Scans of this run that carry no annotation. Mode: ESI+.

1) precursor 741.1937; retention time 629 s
strong (>30%): 149.0443 167.0554 239.0946 299.0605 359.0280 415.0364
medium (5-30%): 147.0658 150.0452 221.0820 225.0411 226.0443 240.0962 281.0517 282.0526 285.0097 300.0627 301.0582 341.0177 343.0143 344.9761 346.9769 355.0698 356.0679 357.0648 360.0275 361.0231 416.0356 417.0358 429.0871 431.0895 503.1061
weak (<5%): 91.0581 168.0545 342.0216 430.0844 505.1029

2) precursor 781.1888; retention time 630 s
strong (>30%): 781.1880
medium (5-30%): 184.0745 223.0629 285.0096 299.0615 300.0629 301.0585 355.0697 356.0692 357.0671 358.0670 359.0282 360.0280 361.0275 373.0958
weak (<5%): 149.0453 167.0552 224.0610 225.0491 226.0433 268.9945 281.0509 286.0117 287.0062 341.0164 342.0175 343.0133 371.1003 372.1010 374.0937 429.0892 430.0926 431.0890 659.5974 681.5746 779.5611

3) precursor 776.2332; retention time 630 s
strong (>30%): 223.0635 299.0606 355.0699 356.0701 359.0281
medium (5-30%): 167.0554 184.0734 224.0639 225.0425 281.0512 285.0098 286.0099 297.0815 300.0598 301.0575 341.0172 357.0662 358.0679 360.0280 361.0284 371.1009 372.1015 373.0944 415.0370 429.0886 430.0905 431.0876 445.1189
weak (<5%): 149.0438 239.0933 266.9953 282.0519 342.0201 446.1180 659.5963 681.5857

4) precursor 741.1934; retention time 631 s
strong (>30%): 149.0443 167.0549 299.0622 359.0275
medium (5-30%): 147.0640 150.0446 221.0827 225.0416 239.0957 240.0931 266.9952 281.0508 283.0507 285.0085 300.0615 301.0582 343.0190 344.9766 355.0671 356.0643 357.0675 360.0320 361.0276 415.0359 416.0434 429.0874 430.0871 503.1080
weak (<5%): 151.0357 207.0333 286.0092 326.9641 342.0185 418.0351 504.1150 603.5305

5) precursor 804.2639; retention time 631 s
strong (>30%): 184.0712 661.6122 662.6206
medium (5-30%): 265.2506 663.6175
weak (<5%): 801.5420 802.5529

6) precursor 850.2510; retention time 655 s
strong (>30%): 299.0614 355.0696 356.0695 359.0287 371.1016
medium (5-30%): 149.0451 167.0528 223.0631 225.0444 281.0505 285.0073 297.0810 300.0633 301.0576 341.0185 357.0674 360.0275 361.0266 372.1004 373.0974 429.0883 430.0926 431.0867 445.1198 446.1234
weak (<5%): 224.0624 239.0935 266.9973 286.0062 298.0835 342.0187 358.0695 374.0983 415.0371 447.1164 503.1074

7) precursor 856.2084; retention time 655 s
strong (>30%): 856.2076
medium (5-30%): 223.0623 224.0618 225.0584 287.0065 299.0640 300.0656 301.0585 355.0684 356.0707 357.0666 358.0690 359.0266 359.0650 360.0252 361.0235 371.1002 372.1001 373.1002 374.1024 430.0873 431.0920 432.0898
weak (<5%): 167.0552 281.0475 283.0483 285.0058 286.0109 297.0762 341.0156 344.0185 362.0195 375.0943 429.0930 447.1190 448.1163

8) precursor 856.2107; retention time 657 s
strong (>30%): 856.2062
medium (5-30%): 223.0646 285.0109 299.0591 300.0596 301.0589 355.0694 356.0709 357.0678 358.0682 359.0332 360.0298 361.0243 371.1012 372.1007 373.0963 430.0877 431.0876
weak (<5%): 224.0639 225.0574 239.0958 281.0502 283.0485 286.0075 287.0101 298.0804 362.0303 374.0969 375.0858 429.0880 432.0894 433.0767 445.1165 446.1163 447.1191 448.1199

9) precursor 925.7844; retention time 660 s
strong (>30%): 925.7840
medium (5-30%): 323.2572 643.5167 923.7656
weak (<5%): 603.5297 605.5519 625.5307 644.5383 754.5516 922.7603

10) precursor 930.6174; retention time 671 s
strong (>30%): 930.6188
medium (5-30%): 926.7886 927.7861 928.8004
weak (<5%): 203.1291 649.4070 765.5120

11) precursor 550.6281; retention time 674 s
strong (>30%): 550.6292

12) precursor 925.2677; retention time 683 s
strong (>30%): 299.0625 355.0696 356.0711 359.0276 371.1005 429.0886
medium (5-30%): 167.0551 223.0634 224.0650 281.0505 285.0077 297.0826 300.0631 301.0608 341.0166 357.0677 360.0293 372.1022 373.0948 415.0335 430.0893 431.0871 445.1190 446.1216 503.1078
weak (<5%): 149.0438 225.0436 239.0931 282.0524 287.0086 321.2404 342.0187 358.0640 361.0258 432.0887 447.1207

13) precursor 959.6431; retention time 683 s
strong (>30%): 959.6409
weak (<5%): 475.2949 707.4452 765.5096 823.5316

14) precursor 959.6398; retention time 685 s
strong (>30%): 959.6381
medium (5-30%): 957.1564

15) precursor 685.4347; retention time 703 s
strong (>30%): 685.4371
medium (5-30%): 683.4290

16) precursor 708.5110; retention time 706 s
strong (>30%): 495.2678 551.3298 552.3318 607.3918 608.3948 663.4560 664.4582
medium (5-30%): 439.2094 496.2682 553.3308 609.4004 665.4623
weak (<5%): 440.2076 708.5115

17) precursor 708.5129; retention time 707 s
strong (>30%): 495.2689 551.3280 607.3912 608.3926 663.4545 664.4578
medium (5-30%): 439.2103 440.2131 496.2697 552.3312 553.3350 609.3920 665.4671 686.4531 686.8008 705.4703 705.5572 706.4932 708.5085

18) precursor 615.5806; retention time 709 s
strong (>30%): 615.5800
weak (<5%): 615.4551

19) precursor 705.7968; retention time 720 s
strong (>30%): 705.8013
medium (5-30%): 158.9628 423.2670 551.3303 690.1294

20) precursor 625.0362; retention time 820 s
strong (>30%): 622.0289
medium (5-30%): 540.0060 623.0319
weak (<5%): 331.9529 393.9701 413.9770 415.9723 455.9864 475.9934 477.9886 541.0078 558.0160

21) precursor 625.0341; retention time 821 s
strong (>30%): 622.0286
medium (5-30%): 540.0059 623.0313
weak (<5%): 331.9522 393.9703 413.9763 415.9721 455.9870 475.9933 477.9889 541.0080 558.0164

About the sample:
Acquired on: maXis
Sample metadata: run type: blank; method: C18 RP-UHPLC, positive polarity, maXis Impact
Title: GFOP - Food - Plate18 fermentedLQ
Tags: Global FoodOmics, GFOP, food, fermented, liquid, beverage
Accession: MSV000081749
